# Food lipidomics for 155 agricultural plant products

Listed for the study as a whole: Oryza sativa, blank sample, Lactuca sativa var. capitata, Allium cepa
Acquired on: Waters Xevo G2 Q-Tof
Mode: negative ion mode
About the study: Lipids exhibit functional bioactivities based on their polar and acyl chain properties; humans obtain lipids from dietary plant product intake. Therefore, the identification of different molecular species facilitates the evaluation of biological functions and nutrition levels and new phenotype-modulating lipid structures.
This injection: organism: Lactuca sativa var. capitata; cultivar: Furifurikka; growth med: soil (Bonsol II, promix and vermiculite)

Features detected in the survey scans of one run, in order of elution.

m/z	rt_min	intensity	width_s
162.9418	0.29	3.5e2	4
128.0353	0.29	2.3e2	3
159.0289	0.30	2.7e2	2
715.2212	0.30	2.6e2	5
341.0500	0.30	2.2e2	3
229.1472	0.31	5.6e2	5
151.0395	0.31	4.6e2	5
449.2395	0.32	3.8e2	3
263.0460	0.32	1.8e2	3
379.0833	0.32	1.7e2	5
404.1086	0.33	5.6e2	4
124.0487	0.33	5.0e2	2
109.0399	0.33	4.8e2	8
439.1139	0.33	5.0e2	5
617.1452	0.33	3.0e2	2
495.2454	0.33	2.9e2	1
413.1773	0.33	6.4e2	2
208.9864	0.33	4.8e2	5
207.0533	0.33	4.0e2	2
453.1322	0.33	2.2e2	2
180.8383	0.34	6.6e2	5
214.1570	0.34	3.6e2	3
194.0538	0.34	2.4e2	3
226.9968	0.34	4.9e2	2
469.2345	0.34	1.7e2	3
206.1182	0.35	3.4e2	2
483.1869	0.35	2.6e2	3
252.9990	0.36	2.5e2	2
423.2220	0.36	5.2e2	6
136.8613	0.36	3.0e2	3
138.0235	0.37	3.1e2	4
449.2365	0.37	3.4e2	2
124.0523	0.37	3.4e2	1
187.8647	0.37	3.0e2	3
227.1305	0.38	5.4e2	2
328.2157	0.38	3.4e2	3
162.8382	0.38	2.6e2	2
106.0401	0.38	1.7e2	6
329.2330	0.38	6.3e2	10
320.7138	0.38	2.6e2	3
144.8787	0.38	2.2e2	2
102.9472	0.40	2.2e2	4
146.9390	0.40	6.8e2	3
206.9745	0.40	5.4e2	3
190.9294	0.40	4.6e2	2
136.8635	0.40	4.3e2	2
178.9800	0.40	3.3e2	7
329.1189	0.41	6.0e2	4
132.8666	0.42	6.3e2	11
313.0750	0.42	4.6e2	2
227.1269	0.44	2.8e2	4
211.0867	0.44	2.1e2	4
109.0417	0.45	4.4e2	2
162.8423	0.45	2.8e2	3
338.0155	0.46	3.7e2	3
206.9699	0.46	2.7e2	3
194.9105	0.47	2.3e2	4
211.1324	0.48	3.6e2	4
340.0131	0.48	3.2e2	5
141.8676	0.48	3.0e2	3
211.1350	0.48	5.7e2	7
215.1631	0.48	3.6e2	6
109.0386	0.49	4.3e2	4
206.9730	0.50	2.1e2	4
137.0055	0.50	1.6e2	9
180.9200	0.51	4.5e2	4
158.9753	0.52	1.6e2	3
109.0407	0.53	5.0e2	4
164.8330	0.53	3.4e2	3
160.8432	0.53	5.3e2	4
102.9466	0.53	4.5e2	3
136.8608	0.54	2.2e2	5
180.9257	0.55	3.2e2	1
137.0073	0.55	2.8e2	1
134.8658	0.55	6.2e2	3
178.9750	0.55	2.6e2	3
184.9486	0.55	1.8e2	1
178.9792	0.56	2.9e2	5
322.7101	0.56	2.5e2	4
210.9500	0.57	7.0e2	5
276.7417	0.57	3.1e2	2
180.9714	0.57	1.7e2	2
142.8804	0.57	1.7e2	2
320.7172	0.58	2.4e2	11
187.8609	0.58	5.6e2	11
109.0411	0.58	4.8e2	2
134.8642	0.59	5.2e2	5
214.8713	0.59	2.1e2	1
142.8846	0.59	1.6e2	1
141.8655	0.60	2.9e2	2
180.8372	0.60	4.6e2	5
197.8046	0.60	3.5e2	2
180.9227	0.60	4.1e2	7
189.8605	0.60	3.0e2	3
529.3110	0.61	7.0e2	2
221.8413	0.61	2.1e2	2
132.8666	0.62	3.6e2	4
256.9582	0.62	1.9e2	3
252.9947	0.62	1.7e2	6
189.8565	0.63	3.3e2	8
123.0546	0.63	1.7e2	2
162.8383	0.64	4.4e2	11
318.7136	0.64	2.1e2	2
160.8377	0.65	5.3e2	3
143.8632	0.65	2.7e2	4
180.9262	0.65	5.7e2	3
309.2044	0.66	2.1e2	2
178.9773	0.67	3.0e2	4
184.9497	0.67	1.8e2	1
182.9212	0.67	3.7e2	3
109.0426	0.67	3.3e2	2
168.8887	0.68	1.9e2	4
144.8795	0.69	1.8e2	2
293.1734	0.70	5.5e2	4
219.8457	0.70	2.8e2	4
322.7128	0.70	2.2e2	1
322.7184	0.70	2.8e2	4
132.8693	0.71	3.4e2	4
276.7346	0.71	1.8e2	2
143.8665	0.71	1.8e2	3
182.9527	0.71	4.4e2	2
162.8384	0.72	5.6e2	5
210.9498	0.72	5.2e2	5
197.8088	0.72	3.4e2	8
252.9939	0.72	3.4e2	2
137.0072	0.73	2.2e2	3
180.9230	0.73	4.6e2	3
293.1777	0.73	4.3e2	3
136.8621	0.73	3.2e2	2
134.8613	0.73	2.4e2	2
132.8652	0.74	5.0e2	2
256.9496	0.74	3.2e2	2
295.0502	0.75	2.7e2	2
195.8129	0.76	2.5e2	2
187.8579	0.76	5.2e2	4
322.7195	0.76	2.2e2	3
106.0396	0.77	4.9e2	1
320.7192	0.77	4.6e2	2
132.8693	0.77	3.4e2	2
309.2086	0.77	2.1e2	1
137.0096	0.78	3.4e2	1
164.8373	0.78	3.3e2	1
168.8871	0.78	1.6e2	5
311.2151	0.78	2.9e2	2
178.9774	0.78	4.4e2	1
109.0419	0.79	5.0e2	6
278.7369	0.79	2.2e2	2
180.9236	0.79	5.5e2	1
109.0388	0.80	3.4e2	5
236.1077	0.80	2.1e2	1
199.8033	0.80	1.6e2	3
160.8455	0.81	3.7e2	2
134.8662	0.81	4.0e2	3
293.1696	0.81	1.7e2	2
141.8677	0.81	2.4e2	2
189.8614	0.82	4.0e2	1
168.8849	0.82	2.0e2	1
219.8467	0.82	5.6e2	1
210.9488	0.83	5.9e2	5
187.8608	0.83	4.6e2	3
180.9204	0.84	3.6e2	2
160.8434	0.86	5.3e2	1
160.8449	0.86	4.7e2	1
109.0382	0.87	4.8e2	2
187.8603	0.87	4.4e2	2
292.2029	0.87	1.7e2	3
221.8444	0.88	2.9e2	1
341.0477	0.88	1.8e2	4
162.8360	0.88	4.3e2	2
182.9204	0.88	3.1e2	3
253.0005	0.88	2.9e2	1
109.0438	0.89	2.7e2	1
168.9042	0.89	2.4e2	2
197.8088	0.90	2.5e2	4
219.8431	0.90	3.2e2	1
182.9225	0.90	2.9e2	2
210.9506	0.91	4.7e2	11
265.1441	0.91	3.5e2	4
257.8220	0.91	1.7e2	2
182.9186	0.92	3.0e2	2
322.7109	0.92	2.9e2	7
234.7643	0.92	2.4e2	2
142.8829	0.92	2.0e2	1
141.8722	0.92	1.7e2	1
276.7394	0.93	1.8e2	3
322.7177	0.93	2.7e2	2
221.8421	0.93	4.5e2	2
134.8680	0.94	3.9e2	3
132.8691	0.94	5.1e2	2
187.8621	0.95	5.0e2	2
109.0395	0.96	5.0e2	4
137.0082	0.96	3.8e2	1
320.7209	0.96	1.9e2	3
256.9530	0.96	2.4e2	3
132.8645	0.97	4.6e2	1
180.9251	0.97	4.1e2	2
219.8464	0.97	3.4e2	3
136.8615	0.97	1.6e2	4
160.8425	0.98	6.5e2	9
106.0448	0.98	2.5e2	2
142.8822	0.99	1.8e2	3
197.8104	1.00	4.4e2	2
132.8681	1.00	3.9e2	5
265.1489	1.00	2.1e2	3
210.9534	1.00	5.0e2	2
252.9956	1.00	3.6e2	3
109.0347	1.00	2.3e2	2
189.8600	1.01	4.3e2	2
168.8841	1.01	1.8e2	2
693.4565	1.02	2.1e2	2
134.0352	1.02	1.9e2	2
182.9159	1.03	3.3e2	1
141.8710	1.03	2.8e2	2
324.7145	1.03	1.7e2	2
162.8392	1.04	4.9e2	7
189.8559	1.04	3.4e2	1
195.8135	1.04	1.7e2	2
180.9251	1.04	3.5e2	2
695.4594	1.04	2.4e2	2
106.0422	1.04	1.7e2	1
206.9753	1.05	2.7e2	2
134.8659	1.06	6.2e2	2
219.8448	1.06	2.9e2	2
696.4661	1.06	1.8e2	2
695.4702	1.06	1.7e2	1
197.8067	1.07	5.5e2	1
182.9221	1.07	2.5e2	4
189.8593	1.07	3.4e2	5
253.0022	1.07	2.2e2	2
671.4712	1.08	2.6e2	6
221.8410	1.08	3.1e2	2
136.8625	1.08	2.4e2	2
341.0488	1.08	2.0e2	3
243.8925	1.08	1.8e2	2
137.0095	1.09	4.4e2	2
199.8065	1.09	2.0e2	4
295.0434	1.09	1.6e2	2
132.8668	1.09	4.8e2	2
577.2658	1.09	1.9e2	2
160.8413	1.09	7.1e2	5
109.0401	1.10	6.4e2	12
210.9540	1.10	5.9e2	2
187.8586	1.10	4.7e2	2
141.8687	1.11	4.2e2	1
143.8650	1.11	1.7e2	4
168.8902	1.11	1.8e2	1
132.8648	1.12	4.3e2	1
195.8096	1.12	3.6e2	4
178.9755	1.12	3.1e2	1
123.0547	1.12	3.5e2	1
142.8817	1.13	2.0e2	2
256.9578	1.14	1.7e2	3
160.8439	1.14	4.9e2	7
309.1737	1.14	2.6e2	1
164.8328	1.14	1.8e2	1
219.8454	1.15	5.4e2	2
180.9254	1.15	5.0e2	2
168.8887	1.16	4.4e2	1
322.7204	1.16	2.2e2	1
320.7154	1.16	1.9e2	2
197.8086	1.17	2.6e2	1
180.8405	1.17	5.5e2	6
210.9488	1.17	5.0e2	4
141.8676	1.17	2.7e2	2
214.8873	1.17	2.1e2	2
134.8681	1.19	3.4e2	2
136.8636	1.19	2.6e2	1
672.4633	1.19	1.8e2	2
219.8490	1.19	2.7e2	1
178.9774	1.19	2.6e2	4
180.9236	1.19	5.3e2	2
182.9179	1.19	4.8e2	1
195.8080	1.19	3.4e2	1
256.9567	1.19	2.6e2	2
243.1608	1.19	2.4e2	4
695.4690	1.20	2.4e2	2
187.8584	1.21	5.2e2	2
132.8666	1.21	4.4e2	1
197.8050	1.21	2.8e2	4
257.8205	1.21	1.9e2	2
206.9708	1.22	2.0e2	2
320.7229	1.22	2.0e2	4
671.4696	1.22	1.8e2	4
182.9559	1.22	1.7e2	1
711.3355	1.24	6.6e2	4
255.8199	1.24	2.1e2	2
739.3605	1.24	2.1e2	3
132.8643	1.24	5.8e2	2
137.0055	1.24	1.8e2	1
168.8881	1.24	1.8e2	3
712.3364	1.25	3.8e2	4
695.4633	1.25	3.2e2	2
219.8489	1.25	2.6e2	3
219.8440	1.26	3.3e2	2
164.8371	1.26	2.0e2	5
210.9527	1.26	5.3e2	3
311.1700	1.26	2.9e2	3
341.0531	1.26	1.8e2	4
676.3719	1.27	5.8e2	3
773.3322	1.27	3.5e2	3
759.3949	1.27	1.6e2	2
180.9232	1.28	3.6e2	5
189.8572	1.28	2.3e2	2
143.8659	1.28	3.4e2	3
106.0409	1.28	2.8e2	1
164.8354	1.29	1.9e2	3
712.3355	1.29	1.6e2	1
182.9228	1.30	4.2e2	1
187.8601	1.30	3.8e2	3
197.8068	1.30	3.3e2	1
102.9474	1.30	2.0e2	1
695.4730	1.30	1.9e2	2
210.9490	1.30	5.1e2	1
253.0005	1.30	2.4e2	1
295.0441	1.30	2.1e2	2
677.3618	1.30	2.0e2	2
738.3537	1.31	6.8e2	1
132.8715	1.31	1.7e2	4
320.7219	1.31	2.7e2	3
195.8130	1.31	2.5e2	3
219.8463	1.32	6.3e2	2
162.8395	1.32	5.1e2	7
178.9808	1.32	2.4e2	1
144.8821	1.32	2.0e2	1
322.7140	1.33	2.2e2	2
759.3873	1.33	1.8e2	1
219.8377	1.33	1.8e2	3
773.3188	1.33	4.9e2	2
160.8388	1.34	5.0e2	3
723.3651	1.34	2.9e2	2
134.8689	1.34	2.6e2	3
137.0067	1.34	2.0e2	2
341.0481	1.35	2.0e2	3
228.9659	1.35	2.0e2	2
195.8124	1.36	3.2e2	3
199.8074	1.36	2.0e2	2
671.4783	1.36	1.8e2	3
562.3228	1.36	3.4e2	2
182.9200	1.36	3.1e2	2
144.8849	1.37	2.6e2	2
178.9763	1.37	1.9e2	2
322.7197	1.37	3.2e2	3
320.7120	1.37	2.3e2	2
137.0117	1.37	2.0e2	1
134.0349	1.37	2.0e2	2
180.9267	1.38	2.5e2	4
738.3449	1.38	2.3e2	1
671.4646	1.38	2.2e2	2
199.8127	1.38	2.2e2	2
168.8892	1.39	3.3e2	3
162.8403	1.40	5.3e2	4
694.4601	1.40	2.8e2	1
132.8708	1.40	2.3e2	1
474.2687	1.40	3.1e2	2
143.8655	1.41	3.3e2	3
134.8650	1.41	2.3e2	2
256.9533	1.42	2.6e2	2
221.8441	1.42	2.4e2	6
253.0000	1.42	2.4e2	5
141.8695	1.43	3.8e2	3
695.4619	1.43	3.6e2	2
341.0564	1.43	3.3e2	1
132.8699	1.43	2.7e2	1
187.8621	1.43	4.6e2	5
189.8561	1.44	2.5e2	1
341.0409	1.44	2.2e2	3
295.2283	1.45	2.0e2	2
258.1784	1.45	6.6e2	6
144.8810	1.45	1.9e2	2
199.8082	1.45	1.6e2	1
481.2553	1.46	5.2e2	6
613.2278	1.47	4.6e2	3
174.9595	1.47	2.2e2	3
293.1764	1.48	4.4e2	4
293.1833	1.48	5.4e2	3
612.3418	1.48	3.2e2	2
134.8695	1.49	4.2e2	4
638.1621	1.49	3.7e2	6
604.1987	1.49	1.6e2	3
598.3318	1.50	4.1e2	5
206.9723	1.50	2.7e2	5
132.8683	1.51	2.4e2	4
253.0907	1.52	4.4e2	6
180.9288	1.52	2.6e2	12
676.1447	1.52	1.9e2	9
671.4671	1.53	3.2e2	10
629.2649	1.53	2.0e2	4
178.9758	1.53	1.5e2	7
325.1886	1.54	4.8e2	7
160.8415	1.54	4.7e2	8
587.3092	1.54	2.6e2	3
299.0055	1.54	2.3e2	4
324.7182	1.54	1.5e2	7
162.8428	1.56	4.0e2	6
253.0945	1.56	3.8e2	10
134.8648	1.56	1.7e2	5
611.2806	1.58	4.1e2	6
182.9211	1.58	3.8e2	8
174.9591	1.58	3.6e2	4
614.2392	1.58	3.5e2	3
